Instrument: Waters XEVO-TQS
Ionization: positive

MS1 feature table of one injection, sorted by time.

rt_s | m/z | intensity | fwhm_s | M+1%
513 | 490.309 | 1.7e7 | 157 | -
513 | 144.747 | 1.5e7 | 81 | -
513 | 145.131 | 1.4e7 | 73 | -
513 | 487.493 | 9.8e6 | 4 | -
514 | 180.919 | 1.5e7 | 76 | -
515 | 489.733 | 1.5e7 | 43 | -
515 | 445.821 | 1.4e7 | 59 | -
515 | 118.369 | 1.1e7 | 7 | -
516 | 754.410 | 1.2e7 | 30 | -
516 | 163.889 | 1.0e7 | 14 | -
516 | 324.449 | 9.5e6 | 12 | -
516 | 326.882 | 9.1e6 | 6 | -
518 | 710.438 | 1.2e7 | 46 | -
518 | 387.952 | 1.2e7 | 18 | -
518 | 326.626 | 1.1e7 | 11 | -
518 | 710.502 | 1.1e7 | 14 | -
519 | 534.413 | 1.9e7 | 163 | -
520 | 490.245 | 2.0e7 | 182 | -
520 | 577.876 | 1.9e7 | 169 | -
520 | 709.990 | 1.5e7 | 92 | -
520 | 486.853 | 1.1e7 | 12 | -
520 | 234.184 | 1.0e7 | 7 | -
520 | 487.109 | 9.2e6 | 10 | -
521 | 149.868 | 1.6e7 | 72 | -
521 | 798.127 | 1.2e7 | 37 | -
521 | 239.882 | 9.6e6 | 6 | -
522 | 181.303 | 1.3e7 | 36 | -
522 | 798.319 | 1.2e7 | 25 | -
522 | 798.511 | 1.1e7 | 15 | -
522 | 489.669 | 9.9e6 | 19 | -
522 | 325.025 | 9.9e6 | 16 | -
522 | 387.888 | 9.8e6 | 7 | -
522 | 515.146 | 9.6e6 | 8 | -
523 | 710.374 | 1.4e7 | 59 | -
524 | 534.029 | 2.0e7 | 247 | -
524 | 533.709 | 1.5e7 | 81 | -
524 | 402.419 | 1.1e7 | 10 | -
524 | 621.658 | 1.1e7 | 15 | -
524 | 760.171 | 1.0e7 | 11 | -
524 | 759.147 | 9.9e6 | 6 | -
525 | 666.208 | 1.7e7 | 131 | -
525 | 534.477 | 1.6e7 | 104 | -
525 | 665.888 | 1.4e7 | 114 | -
525 | 578.580 | 1.2e7 | 56 | -
525 | 164.017 | 1.2e7 | 30 | -
525 | 622.682 | 1.0e7 | 7 | -
526 | 621.914 | 1.8e7 | 147 | -
526 | 709.862 | 1.3e7 | 31 | -
526 | 798.383 | 1.2e7 | 29 | -
526 | 240.458 | 1.0e7 | 11 | -
527 | 149.804 | 1.4e7 | 64 | -
527 | 754.026 | 1.3e7 | 71 | -
528 | 578.068 | 2.0e7 | 244 | -
528 | 534.221 | 2.0e7 | 239 | -
528 | 666.016 | 1.7e7 | 123 | -
528 | 665.824 | 1.4e7 | 106 | -
528 | 665.760 | 1.3e7 | 51 | -
528 | 402.291 | 1.2e7 | 28 | -
528 | 753.834 | 1.0e7 | 13 | -
529 | 578.004 | 2.0e7 | 216 | -
529 | 180.983 | 1.7e7 | 86 | -
529 | 577.684 | 1.3e7 | 62 | -
529 | 533.645 | 1.0e7 | 13 | -
530 | 181.111 | 1.7e7 | 78 | -
531 | 709.733 | 1.1e7 | 20 | -
531 | 515.466 | 1.1e7 | 6 | -
531 | 534.605 | 1.0e7 | 10 | -
532 | 149.740 | 1.4e7 | 59 | -
532 | 754.346 | 1.2e7 | 55 | -
532 | 798.063 | 1.1e7 | 32 | -
532 | 445.757 | 1.0e7 | 11 | -
533 | 622.426 | 1.8e7 | 147 | -
533 | 161.584 | 1.3e7 | 52 | -
533 | 797.999 | 1.3e7 | 36 | -
533 | 161.520 | 1.1e7 | 8 | -
533 | 797.807 | 1.0e7 | 16 | -
534 | 401.907 | 1.3e7 | 21 | -
534 | 666.528 | 1.1e7 | 17 | -
535 | 178.550 | 1.7e7 | 83 | -
537 | 179.318 | 2.3e7 | 88 | -
537 | 180.855 | 1.6e7 | 77 | -
537 | 666.464 | 1.6e7 | 67 | -
537 | 666.336 | 1.5e7 | 123 | -
537 | 180.727 | 1.4e7 | 60 | -
538 | 578.324 | 2.0e7 | 187 | -
538 | 666.272 | 1.6e7 | 140 | -
538 | 490.053 | 1.6e7 | 175 | -
539 | 402.355 | 1.2e7 | 50 | -
541 | 162.097 | 2.1e7 | 220 | -
541 | 751.146 | 1.3e7 | 57 | -
543 | 578.196 | 1.9e7 | 235 | -
543 | 534.541 | 1.5e7 | 64 | -
543 | 343.846 | 1.1e7 | 15 | -
545 | 750.634 | 1.2e7 | 19 | -
545 | 144.747 | 1.2e7 | 8 | -
546 | 234.184 | 1.4e7 | 10 | -
547 | 240.330 | 1.7e7 | 73 | -
547 | 388.528 | 1.3e7 | 13 | -
548 | 233.672 | 1.8e7 | 101 | -
548 | 324.769 | 1.8e7 | 17 | -
548 | 236.104 | 1.5e7 | 83 | -
548 | 750.698 | 1.5e7 | 17 | -
548 | 239.946 | 1.3e7 | 10 | -
548 | 326.626 | 1.2e7 | 23 | -
549 | 324.641 | 1.8e7 | 95 | -
549 | 339.749 | 1.8e7 | 156 | -
549 | 324.833 | 1.8e7 | 106 | -
549 | 324.961 | 1.5e7 | 18 | -
549 | 324.513 | 1.4e7 | 12 | -
549 | 343.782 | 1.4e7 | 8 | -
550 | 324.577 | 1.7e7 | 95 | -
550 | 240.394 | 1.3e7 | 26 | -
551 | 251.213 | 2.3e7 | 189 | -
551 | 342.053 | 2.2e7 | 43 | -
551 | 611.225 | 1.7e7 | 11 | -
551 | 611.993 | 1.6e7 | 10 | -
551 | 612.121 | 1.6e7 | 8 | -
551 | 324.705 | 1.6e7 | 106 | -
552 | 341.669 | 2.5e7 | 44 | -
552 | 611.097 | 2.0e7 | 17 | -
552 | 339.557 | 1.8e7 | 29 | -
552 | 388.464 | 1.8e7 | 16 | -
552 | 612.185 | 1.6e7 | 6 | -
552 | 387.952 | 1.5e7 | 15 | -
552 | 343.910 | 1.4e7 | 8 | -
553 | 341.413 | 2.3e7 | 29 | -
553 | 611.161 | 1.8e7 | 14 | -
553 | 387.888 | 1.6e7 | 14 | -
553 | 611.353 | 1.5e7 | 5 | -
553 | 611.417 | 1.4e7 | 7 | -
555 | 339.685 | 2.1e7 | 31 | -
555 | 610.713 | 2.1e7 | 15 | -
555 | 611.609 | 1.5e7 | 6 | -
555 | 611.545 | 1.4e7 | 6 | -
556 | 687.459 | 2.6e7 | 10 | -
556 | 687.907 | 2.0e7 | 11 | -
556 | 687.843 | 2.0e7 | 8 | -
556 | 687.779 | 1.9e7 | 8 | -
556 | 339.621 | 1.9e7 | 28 | -
556 | 339.429 | 1.5e7 | 16 | -
557 | 341.541 | 2.5e7 | 35 | -
557 | 687.395 | 2.4e7 | 12 | -
557 | 341.477 | 2.4e7 | 41 | -
557 | 687.523 | 2.3e7 | 10 | -
557 | 253.197 | 2.3e7 | 184 | -
557 | 687.651 | 2.1e7 | 10 | -
557 | 687.971 | 2.1e7 | 10 | -
557 | 269.458 | 1.9e7 | 58 | -
557 | 688.099 | 1.8e7 | 10 | -
557 | 688.163 | 1.8e7 | 6 | -
557 | 342.117 | 1.8e7 | 19 | -
558 | 267.538 | 2.3e7 | 112 | -
558 | 688.035 | 2.1e7 | 8 | -
558 | 687.715 | 2.0e7 | 8 | -
558 | 270.226 | 1.8e7 | 114 | -
558 | 687.587 | 1.8e7 | 8 | -
559 | 341.349 | 2.1e7 | 33 | -
560 | 800.495 | 2.3e7 | 12 | -
560 | 800.751 | 2.2e7 | 11 | -
560 | 757.227 | 2.1e7 | 8 | -
560 | 339.877 | 2.0e7 | 31 | -
560 | 339.813 | 1.9e7 | 38 | -
561 | 800.687 | 2.6e7 | 11 | -
561 | 800.239 | 2.4e7 | 13 | -
561 | 800.303 | 2.3e7 | 13 | -
561 | 762.795 | 1.9e7 | 6 | -
562 | 800.815 | 2.4e7 | 10 | -
562 | 762.475 | 2.3e7 | 11 | -
562 | 801.135 | 2.3e7 | 7 | -
562 | 801.199 | 2.0e7 | 7 | -
562 | 801.263 | 1.9e7 | 7 | -
562 | 762.603 | 1.9e7 | 5 | -
562 | 339.941 | 1.9e7 | 36 | -
563 | 800.111 | 2.6e7 | 14 | -
563 | 800.047 | 2.6e7 | 15 | -
563 | 762.411 | 2.5e7 | 10 | -
563 | 800.175 | 2.5e7 | 13 | -
563 | 800.431 | 2.5e7 | 13 | -
563 | 801.007 | 2.4e7 | 10 | -
563 | 800.623 | 2.2e7 | 10 | -
563 | 762.539 | 2.1e7 | 8 | -
563 | 762.667 | 2.0e7 | 5 | -
563 | 762.859 | 2.0e7 | 6 | -
564 | 800.879 | 2.3e7 | 12 | -
564 | 801.071 | 2.2e7 | 8 | -
565 | 516.618 | 2.0e7 | 33 | -
566 | 516.362 | 2.4e7 | 30 | -
566 | 516.682 | 1.7e7 | 8 | -
567 | 836.466 | 2.1e7 | 8 | -
569 | 831.218 | 1.9e7 | 8 | -
569 | 269.522 | 1.8e7 | 20 | -
570 | 268.306 | 1.9e7 | 39 | -
570 | 267.474 | 1.7e7 | 5 | -
571 | 836.402 | 2.2e7 | 8 | -
571 | 541.966 | 1.7e7 | 34 | -
571 | 358.761 | 1.6e7 | 11 | -
573 | 542.542 | 2.1e7 | 132 | -
575 | 542.606 | 1.8e7 | 35 | -
577 | 571.475 | 2.0e7 | 22 | -
577 | 569.875 | 1.9e7 | 22 | -
